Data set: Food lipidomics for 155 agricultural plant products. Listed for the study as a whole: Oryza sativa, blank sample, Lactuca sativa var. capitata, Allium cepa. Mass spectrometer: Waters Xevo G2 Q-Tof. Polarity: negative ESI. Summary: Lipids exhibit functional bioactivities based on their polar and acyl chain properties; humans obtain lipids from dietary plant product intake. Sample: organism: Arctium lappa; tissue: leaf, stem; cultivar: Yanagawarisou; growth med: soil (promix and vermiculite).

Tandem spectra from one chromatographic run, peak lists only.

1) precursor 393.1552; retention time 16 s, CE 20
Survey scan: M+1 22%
ions <- data.frame(mz = c(173.0065),
  intensity = c(100))

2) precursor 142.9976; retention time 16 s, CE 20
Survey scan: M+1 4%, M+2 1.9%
ions <- data.frame(mz = c(118.0366),
  intensity = c(100))

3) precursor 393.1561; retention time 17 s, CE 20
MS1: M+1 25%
ions <- data.frame(mz = c(256.2322),
  intensity = c(100))

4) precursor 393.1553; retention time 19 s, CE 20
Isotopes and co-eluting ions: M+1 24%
ions <- data.frame(mz = c(191.1349),
  intensity = c(100))

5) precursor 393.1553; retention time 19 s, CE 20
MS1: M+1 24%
ions <- data.frame(mz = c(148.0865, 217.0106, 135.0524),
  intensity = c(100, 81, 38))

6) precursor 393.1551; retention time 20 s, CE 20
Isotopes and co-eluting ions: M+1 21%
ions <- data.frame(mz = c(101.0196),
  intensity = c(100))

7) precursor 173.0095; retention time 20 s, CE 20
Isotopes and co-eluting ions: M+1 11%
ions <- data.frame(mz = c(129.0928),
  intensity = c(100))

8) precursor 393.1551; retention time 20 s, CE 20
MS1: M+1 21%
ions <- data.frame(mz = c(115.0751, 218.9841, 163.0363, 193.0432),
  intensity = c(100, 78, 59, 56))

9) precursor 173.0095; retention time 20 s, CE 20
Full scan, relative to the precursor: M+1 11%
ions <- data.frame(mz = c(112.9843),
  intensity = c(100))

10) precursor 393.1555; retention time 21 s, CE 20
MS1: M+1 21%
ions <- data.frame(mz = c(364.4124),
  intensity = c(100))

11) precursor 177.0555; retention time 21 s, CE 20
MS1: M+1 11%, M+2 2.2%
ions <- data.frame(mz = c(133.0580, 133.0717),
  intensity = c(100, 77))

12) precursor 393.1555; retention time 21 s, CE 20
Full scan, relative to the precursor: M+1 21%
ions <- data.frame(mz = c(195.0218, 348.1788, 212.1400),
  intensity = c(100, 59, 23))

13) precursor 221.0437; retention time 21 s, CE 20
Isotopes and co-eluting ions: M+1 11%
ions <- data.frame(mz = c(133.0631),
  intensity = c(100))

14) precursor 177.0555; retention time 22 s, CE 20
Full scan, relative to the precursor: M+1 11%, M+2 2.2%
ions <- data.frame(mz = c(135.0470, 107.0452, 132.0548),
  intensity = c(100, 59, 59))

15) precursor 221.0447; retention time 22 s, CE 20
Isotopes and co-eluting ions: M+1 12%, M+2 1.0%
ions <- data.frame(mz = c(138.9578),
  intensity = c(100))

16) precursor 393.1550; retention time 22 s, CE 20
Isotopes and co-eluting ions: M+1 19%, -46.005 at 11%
ions <- data.frame(mz = c(158.0300, 101.0335, 127.0750, 325.1856),
  intensity = c(100, 78, 74, 70))

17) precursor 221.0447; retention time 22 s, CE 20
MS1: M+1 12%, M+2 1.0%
ions <- data.frame(mz = c(166.8687),
  intensity = c(100))

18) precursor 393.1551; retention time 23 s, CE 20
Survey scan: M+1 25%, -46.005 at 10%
ions <- data.frame(mz = c(231.0838, 255.1208, 225.0736, 101.0300),
  intensity = c(100, 77, 66, 38))

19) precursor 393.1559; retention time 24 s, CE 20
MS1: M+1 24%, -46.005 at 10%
ions <- data.frame(mz = c(221.9125, 140.9766, 348.0931),
  intensity = c(100, 89, 47))

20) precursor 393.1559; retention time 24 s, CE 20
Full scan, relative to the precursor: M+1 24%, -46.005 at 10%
ions <- data.frame(mz = c(183.1466, 199.0609, 247.1714, 135.0695, 348.8146),
  intensity = c(100, 60, 57, 43, 43))

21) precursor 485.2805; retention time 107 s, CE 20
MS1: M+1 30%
ions <- data.frame(mz = c(485.2764, 469.2509, 470.2477, 421.3050, 280.1237, 281.1320, 471.2623, 413.1757, 453.2060, 429.2198, 422.3193, 293.1361, 427.1930, 349.2220, 350.7394, 405.2355, 376.1615, 413.1463),
  intensity = c(100, 24, 10, 7, 5, 4, 3, 3, 2, 2, 1, 1, 1, 1, 1, 1, 1, 1))

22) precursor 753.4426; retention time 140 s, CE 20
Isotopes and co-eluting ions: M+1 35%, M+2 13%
ions <- data.frame(mz = c(211.1291, 302.8388, 277.2337, 447.2457, 278.2223, 708.4479, 279.2336, 709.4435, 253.0924, 277.2160, 108.9834, 435.1046, 447.2078, 183.1343, 260.1978, 235.0798),
  intensity = c(100, 50, 43, 40, 39, 34, 28, 23, 19, 19, 17, 16, 14, 13, 13, 12))

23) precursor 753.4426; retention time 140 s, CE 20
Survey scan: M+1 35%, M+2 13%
ions <- data.frame(mz = c(277.2220, 211.1373, 736.4009, 152.0831, 212.1407, 253.0876, 253.1100, 708.4416, 278.2372, 211.1192, 178.8503, 279.2289),
  intensity = c(100, 51, 20, 16, 14, 13, 13, 13, 11, 10, 10, 10))

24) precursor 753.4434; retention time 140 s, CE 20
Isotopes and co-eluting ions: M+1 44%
ions <- data.frame(mz = c(277.2190, 707.4235, 211.1373, 211.1250, 513.3226, 708.4268, 279.2411, 247.2085, 253.0859, 699.2426, 278.2148, 708.4907, 429.2155, 554.0917, 212.1407),
  intensity = c(100, 97, 68, 64, 29, 27, 22, 16, 16, 14, 13, 10, 10, 10, 9))

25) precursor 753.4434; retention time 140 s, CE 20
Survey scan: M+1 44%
ions <- data.frame(mz = c(211.1358, 277.2130, 513.3169, 193.1254, 183.1381, 253.0971, 277.2415, 209.1243, 278.2290, 235.0937, 708.4236, 179.0585),
  intensity = c(100, 67, 47, 24, 19, 17, 17, 14, 14, 14, 14, 11))

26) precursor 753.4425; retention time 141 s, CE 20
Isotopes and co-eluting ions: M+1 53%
ions <- data.frame(mz = c(211.1345, 277.2172, 208.2323, 278.2173, 212.1338, 277.1543, 278.2305, 449.2510, 338.8195, 185.9457, 451.7906, 236.0061, 707.4474, 162.0600),
  intensity = c(100, 64, 56, 49, 39, 20, 17, 16, 14, 10, 10, 10, 10, 9))

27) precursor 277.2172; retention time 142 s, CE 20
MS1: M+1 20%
ions <- data.frame(mz = c(108.2892, 140.2969, 128.9976, 180.5533),
  intensity = c(100, 56, 53, 53))

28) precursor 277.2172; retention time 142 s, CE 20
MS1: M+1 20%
ions <- data.frame(mz = c(277.2207, 120.9369, 165.7921, 162.9697, 186.8800),
  intensity = c(100, 49, 49, 43, 43))

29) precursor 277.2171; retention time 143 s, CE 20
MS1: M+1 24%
ions <- data.frame(mz = c(225.8797, 155.5427, 244.8181),
  intensity = c(100, 50, 50))

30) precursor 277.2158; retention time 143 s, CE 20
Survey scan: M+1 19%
ions <- data.frame(mz = c(233.2300, 277.2138, 113.0653, 173.8921, 182.8392, 178.8447, 136.8636, 233.2107, 206.8448),
  intensity = c(100, 64, 58, 35, 35, 30, 22, 21, 20))

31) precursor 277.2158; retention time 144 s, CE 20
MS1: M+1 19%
ions <- data.frame(mz = c(219.0225),
  intensity = c(100))

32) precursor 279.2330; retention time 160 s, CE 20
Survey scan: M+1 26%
ions <- data.frame(mz = c(279.2279),
  intensity = c(100))

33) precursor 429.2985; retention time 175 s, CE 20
ions <- data.frame(mz = c(279.2327, 149.0576, 261.2282, 134.0287, 147.0392, 280.2184, 121.0255, 269.0493, 261.2167),
  intensity = c(100, 43, 6, 5, 5, 4, 4, 3, 3))

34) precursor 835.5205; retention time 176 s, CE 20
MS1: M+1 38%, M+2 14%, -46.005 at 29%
ions <- data.frame(mz = c(277.2219, 275.1985, 293.2123, 513.2988, 789.5098, 278.2197, 557.3708, 529.3003, 515.2889, 771.5159, 235.0697, 257.2184, 293.1857, 276.2038, 514.3083, 789.5723, 425.7879, 260.9236),
  intensity = c(100, 57, 31, 27, 26, 22, 22, 17, 16, 14, 12, 11, 11, 11, 11, 11, 10, 9))

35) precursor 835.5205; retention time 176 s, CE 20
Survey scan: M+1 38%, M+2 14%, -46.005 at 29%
ions <- data.frame(mz = c(293.2087, 277.2083, 381.2650, 278.2285, 275.1859, 127.9277, 278.2113, 555.2797, 833.5531, 278.2398, 833.5136, 253.0874, 529.3143, 164.9841),
  intensity = c(100, 95, 37, 37, 30, 28, 24, 21, 19, 18, 18, 18, 16, 14))

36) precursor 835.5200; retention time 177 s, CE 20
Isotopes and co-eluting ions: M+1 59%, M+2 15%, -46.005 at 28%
ions <- data.frame(mz = c(277.2141, 293.2160, 578.0897, 152.9788, 253.0883, 513.6147, 513.3077, 275.2105, 278.2005, 278.2237, 529.2932, 578.2261, 747.4117, 140.8593, 528.2785, 553.4016),
  intensity = c(100, 91, 62, 38, 32, 21, 20, 14, 14, 13, 13, 13, 13, 10, 10, 10))

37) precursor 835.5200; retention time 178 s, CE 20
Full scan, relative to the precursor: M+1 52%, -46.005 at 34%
ions <- data.frame(mz = c(277.2265, 277.2107, 789.5048, 513.3077, 293.2092, 790.5273, 253.1018, 294.2183, 279.2370, 275.2070, 511.2574, 529.3148, 278.2107, 481.2982, 770.4462, 469.9134, 253.0842, 513.3613),
  intensity = c(100, 63, 52, 46, 34, 23, 16, 16, 12, 11, 11, 11, 8, 8, 8, 7, 7, 7))

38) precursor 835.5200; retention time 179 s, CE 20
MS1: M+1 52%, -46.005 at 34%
ions <- data.frame(mz = c(277.2126, 293.1928, 513.3088, 293.2156, 253.0942, 224.1438, 275.2013, 605.5911, 113.0238, 709.8190, 483.4043, 277.2502, 326.6676, 340.2173, 311.2267, 381.2693, 179.0548, 835.5200),
  intensity = c(100, 81, 53, 29, 29, 27, 22, 22, 19, 17, 16, 15, 15, 12, 12, 12, 11, 11))

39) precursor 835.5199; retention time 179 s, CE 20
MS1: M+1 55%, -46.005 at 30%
ions <- data.frame(mz = c(293.2097, 277.2175, 278.2255, 835.5297, 513.3092, 787.5433, 277.1957, 294.2137, 253.1011, 789.5315, 291.1944, 345.2306, 833.5159, 295.0632, 531.3260, 511.2897, 772.5004, 360.8282),
  intensity = c(100, 95, 35, 21, 19, 19, 18, 17, 15, 15, 12, 11, 11, 10, 9, 9, 9, 8))

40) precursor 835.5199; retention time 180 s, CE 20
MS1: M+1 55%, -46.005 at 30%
ions <- data.frame(mz = c(277.2198, 278.2271, 293.1994, 293.2184, 790.5325, 162.0550, 127.0359, 235.0840, 294.2186, 513.3152, 233.2237, 241.1701),
  intensity = c(100, 67, 54, 31, 26, 23, 22, 21, 21, 20, 19, 19))

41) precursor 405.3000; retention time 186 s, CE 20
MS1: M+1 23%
ions <- data.frame(mz = c(255.2307, 149.0575, 256.2381, 405.2974, 147.0410, 121.0332),
  intensity = c(100, 34, 20, 9, 5, 2))

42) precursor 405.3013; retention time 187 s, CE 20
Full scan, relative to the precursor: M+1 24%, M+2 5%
ions <- data.frame(mz = c(255.2311, 405.2992, 149.0615, 256.2325, 147.0424, 149.0404, 257.2334, 150.0611, 256.9881, 237.2017),
  intensity = c(100, 24, 22, 18, 8, 5, 3, 3, 3, 2))

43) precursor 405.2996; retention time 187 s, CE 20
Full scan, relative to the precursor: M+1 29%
ions <- data.frame(mz = c(255.2337, 149.0624, 256.2350, 150.0664, 121.0313, 167.0752, 255.2974),
  intensity = c(100, 30, 25, 4, 3, 3, 2))

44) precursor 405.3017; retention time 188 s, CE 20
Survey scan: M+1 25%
ions <- data.frame(mz = c(255.2300, 149.0596, 405.3005, 147.0413, 256.2335, 150.0730, 363.3598, 103.0561, 257.2480, 149.0188),
  intensity = c(100, 37, 33, 7, 6, 5, 4, 3, 2, 2))

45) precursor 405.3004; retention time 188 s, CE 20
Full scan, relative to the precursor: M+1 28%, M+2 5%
ions <- data.frame(mz = c(255.2324, 149.0608, 256.2359, 255.2612, 405.2973, 147.0426, 255.2029, 121.0250, 256.2666, 357.6529),
  intensity = c(100, 50, 34, 25, 24, 7, 7, 3, 3, 2))

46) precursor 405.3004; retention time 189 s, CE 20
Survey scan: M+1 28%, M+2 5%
ions <- data.frame(mz = c(255.2341, 405.3020, 149.0414, 256.2395, 149.0621, 150.0656, 257.2338, 284.8875),
  intensity = c(100, 31, 27, 23, 17, 3, 2, 2))

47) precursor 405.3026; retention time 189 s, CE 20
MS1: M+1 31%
ions <- data.frame(mz = c(255.2320, 149.0507, 256.2296, 149.0634, 405.3075, 149.0781, 121.0273, 255.1953, 261.0144, 150.0633, 345.3161),
  intensity = c(100, 41, 23, 16, 8, 6, 5, 3, 2, 2, 2))

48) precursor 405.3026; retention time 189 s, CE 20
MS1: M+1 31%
ions <- data.frame(mz = c(255.2361, 149.0613, 256.2364, 149.0482, 148.0519, 150.0623, 255.2110, 310.9594, 256.2572, 257.2484, 121.0612, 147.0434),
  intensity = c(100, 25, 16, 12, 9, 8, 7, 6, 3, 3, 3, 2))

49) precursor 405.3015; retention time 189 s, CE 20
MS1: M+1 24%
ions <- data.frame(mz = c(255.2356, 149.0614, 256.2395, 256.2533, 376.7071),
  intensity = c(100, 24, 6, 5, 2))

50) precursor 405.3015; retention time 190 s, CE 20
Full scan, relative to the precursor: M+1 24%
ions <- data.frame(mz = c(166.8735, 255.2340, 149.0588, 256.2370, 405.2966, 263.1795, 121.0273, 150.0654, 256.1746, 361.1367, 166.9079, 166.9787),
  intensity = c(100, 90, 85, 64, 28, 8, 7, 5, 5, 5, 5, 4))

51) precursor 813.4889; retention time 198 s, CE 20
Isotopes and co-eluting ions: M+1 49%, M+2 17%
ions <- data.frame(mz = c(813.4841, 560.2538, 225.0141, 225.0012, 535.2671, 559.2796, 559.2416, 164.9832, 194.9297, 279.2171, 353.2719, 421.2820, 125.0191, 380.6830, 811.2728, 403.0470, 208.9992, 242.0247),
  intensity = c(100, 4, 3, 3, 2, 2, 1, 1, 1, 1, 1, 1, 1, 1, 1, 1, 1, 1))

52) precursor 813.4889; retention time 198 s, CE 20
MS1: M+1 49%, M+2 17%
ions <- data.frame(mz = c(813.4822, 225.0069, 559.2607, 226.9928, 143.1268, 164.9856, 253.2240, 152.9853, 535.2496, 535.2763, 519.2015, 164.9970, 206.9962, 559.1872, 226.0173, 541.7779, 508.1486, 150.9694),
  intensity = c(100, 12, 3, 3, 2, 2, 2, 2, 1, 1, 1, 1, 1, 1, 1, 1, 1, 1))

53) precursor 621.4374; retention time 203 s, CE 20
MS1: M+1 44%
ions <- data.frame(mz = c(575.4269),
  intensity = c(100))

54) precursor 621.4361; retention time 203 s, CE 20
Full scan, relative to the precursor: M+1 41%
ions <- data.frame(mz = c(153.1138),
  intensity = c(100))

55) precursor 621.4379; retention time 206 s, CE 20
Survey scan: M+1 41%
ions <- data.frame(mz = c(249.7468),
  intensity = c(100))

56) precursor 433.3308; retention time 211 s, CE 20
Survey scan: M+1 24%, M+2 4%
ions <- data.frame(mz = c(283.2668, 149.0626, 284.2615, 433.3295, 285.2829, 285.2675, 147.0442),
  intensity = c(100, 35, 17, 15, 4, 4, 3))

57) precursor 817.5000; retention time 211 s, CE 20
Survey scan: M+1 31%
ions <- data.frame(mz = c(817.4969, 815.4970, 225.0062, 560.2617, 227.0020, 164.9875, 559.2581, 537.2650, 538.2781, 226.0098, 148.9886, 279.2468, 561.2726, 207.0023, 578.2618),
  intensity = c(100, 34, 16, 4, 4, 4, 4, 3, 2, 2, 2, 2, 1, 1, 1))

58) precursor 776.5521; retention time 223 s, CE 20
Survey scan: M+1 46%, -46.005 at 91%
ions <- data.frame(mz = c(253.2176),
  intensity = c(100))

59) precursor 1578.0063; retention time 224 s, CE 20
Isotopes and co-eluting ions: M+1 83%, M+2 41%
ions <- data.frame(mz = c(833.5154, 834.5136, 611.6956, 1578.0139, 833.6367),
  intensity = c(100, 38, 5, 3, 2))

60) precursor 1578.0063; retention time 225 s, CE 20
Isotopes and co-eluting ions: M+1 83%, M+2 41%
ions <- data.frame(mz = c(833.5109, 834.5406, 833.6516, 1577.9867, 452.2113, 833.1155),
  intensity = c(100, 35, 17, 8, 4, 3))

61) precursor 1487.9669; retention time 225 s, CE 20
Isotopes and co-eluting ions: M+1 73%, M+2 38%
ions <- data.frame(mz = c(743.4918, 743.5451, 744.4678, 745.5177, 745.4536, 743.3544, 508.2675, 710.4784),
  intensity = c(100, 26, 22, 22, 19, 11, 9, 9))

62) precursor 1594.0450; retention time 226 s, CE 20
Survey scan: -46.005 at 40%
ions <- data.frame(mz = c(819.5250, 277.2163, 820.5204, 513.3163, 774.5281, 278.2239, 1549.0337, 773.5362, 1415.3820, 235.0796, 847.4158),
  intensity = c(100, 42, 25, 8, 6, 5, 5, 4, 3, 3, 2))

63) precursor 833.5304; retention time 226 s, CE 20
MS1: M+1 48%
ions <- data.frame(mz = c(277.2154, 255.2375, 279.2334, 278.2174, 241.0141, 391.2202, 606.9502, 152.9976, 513.3069, 297.0379, 256.2340, 280.2323, 553.2729, 277.3346, 553.3080, 253.1047, 235.0876, 259.0241),
  intensity = c(100, 29, 27, 21, 19, 16, 15, 14, 11, 11, 9, 8, 7, 6, 4, 4, 3, 3))

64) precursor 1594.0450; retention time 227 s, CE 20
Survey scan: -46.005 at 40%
ions <- data.frame(mz = c(819.5167, 277.2163, 820.5239, 844.5407, 513.2964, 773.5325, 278.2248, 774.5421, 819.3938, 570.2342, 465.1276, 317.8673),
  intensity = c(100, 58, 19, 17, 12, 11, 6, 4, 4, 3, 3, 2))

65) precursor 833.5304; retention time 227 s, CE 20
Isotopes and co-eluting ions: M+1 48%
ions <- data.frame(mz = c(277.2202, 279.2273, 241.0136, 391.2318, 278.2204, 255.2402, 553.2770, 513.3143, 278.2043, 415.2218, 253.0935, 277.2498, 152.9913, 277.3394, 233.2313),
  intensity = c(100, 34, 21, 17, 16, 16, 12, 8, 6, 5, 4, 4, 3, 3, 3))

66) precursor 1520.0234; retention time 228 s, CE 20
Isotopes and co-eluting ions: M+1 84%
ions <- data.frame(mz = c(745.4993, 746.5016),
  intensity = c(100, 37))

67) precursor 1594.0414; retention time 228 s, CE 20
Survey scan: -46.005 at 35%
ions <- data.frame(mz = c(819.5168, 277.2155, 773.5225, 820.5062, 278.2212, 513.2881, 1548.0802, 310.8067, 774.5268, 845.5118),
  intensity = c(100, 46, 24, 16, 12, 12, 11, 7, 6, 6))

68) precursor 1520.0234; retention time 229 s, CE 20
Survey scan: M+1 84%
ions <- data.frame(mz = c(745.4985, 746.5007, 747.4990),
  intensity = c(100, 30, 2))

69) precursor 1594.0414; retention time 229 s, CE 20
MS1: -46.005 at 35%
ions <- data.frame(mz = c(819.5241, 277.2105, 278.2154, 910.8069, 846.5042, 847.5068, 1548.0490),
  intensity = c(100, 87, 23, 15, 14, 14, 14))

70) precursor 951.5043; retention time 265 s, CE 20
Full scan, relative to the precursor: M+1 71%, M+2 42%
ions <- data.frame(mz = c(951.5049, 555.1845, 556.1878, 554.1774, 540.1668, 627.2065, 541.1647, 905.4984, 626.2022, 906.5029, 557.1882, 628.2087, 553.1729, 907.5143, 483.1435, 542.1621, 497.1845, 551.1953),
  intensity = c(100, 52, 19, 16, 16, 10, 10, 9, 9, 6, 6, 6, 5, 4, 2, 2, 2, 2))

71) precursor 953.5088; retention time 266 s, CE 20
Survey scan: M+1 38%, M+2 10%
ions <- data.frame(mz = c(953.5113, 951.5056, 556.1912, 555.1850, 557.1880, 541.1652, 540.1658, 554.1819, 627.2053, 542.1659, 906.5042, 628.2042, 907.5054, 626.1988, 558.1918, 629.2067, 908.5252, 553.1785),
  intensity = c(100, 49, 43, 42, 23, 20, 17, 14, 14, 13, 12, 11, 9, 6, 6, 5, 5, 5))

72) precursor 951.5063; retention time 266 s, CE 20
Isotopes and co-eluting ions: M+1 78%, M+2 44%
ions <- data.frame(mz = c(951.5076, 555.1870, 540.1649, 556.1905, 554.1776, 626.2002, 905.5033, 541.1667, 627.2062, 557.1889, 906.5049, 628.2086, 907.5112, 553.1760, 542.1658, 629.2118, 551.1884, 908.5329),
  intensity = c(100, 40, 19, 19, 15, 10, 10, 9, 8, 7, 7, 5, 5, 4, 3, 2, 2, 2))

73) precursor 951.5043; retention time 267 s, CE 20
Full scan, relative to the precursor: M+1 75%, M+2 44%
ions <- data.frame(mz = c(951.5051, 555.1862, 556.1873, 540.1616, 554.1785, 627.2057, 626.1974, 541.1683, 905.5023, 906.5029, 628.2067, 557.1879, 907.5063, 542.1658, 553.1688, 551.1884, 629.2144, 550.1824),
  intensity = c(100, 43, 19, 18, 14, 10, 10, 9, 9, 8, 7, 6, 5, 4, 4, 3, 2, 2))

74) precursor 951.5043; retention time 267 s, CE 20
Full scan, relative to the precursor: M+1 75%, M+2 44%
ions <- data.frame(mz = c(951.5054, 555.1857, 540.1638, 556.1886, 554.1796, 905.4988, 627.2054, 626.2003, 541.1655, 906.5030, 557.1870, 628.2066, 553.1733, 907.5076, 542.1619, 629.2096, 497.1826, 551.1920),
  intensity = c(100, 39, 19, 19, 14, 10, 10, 10, 9, 8, 8, 5, 4, 4, 4, 2, 2, 2))
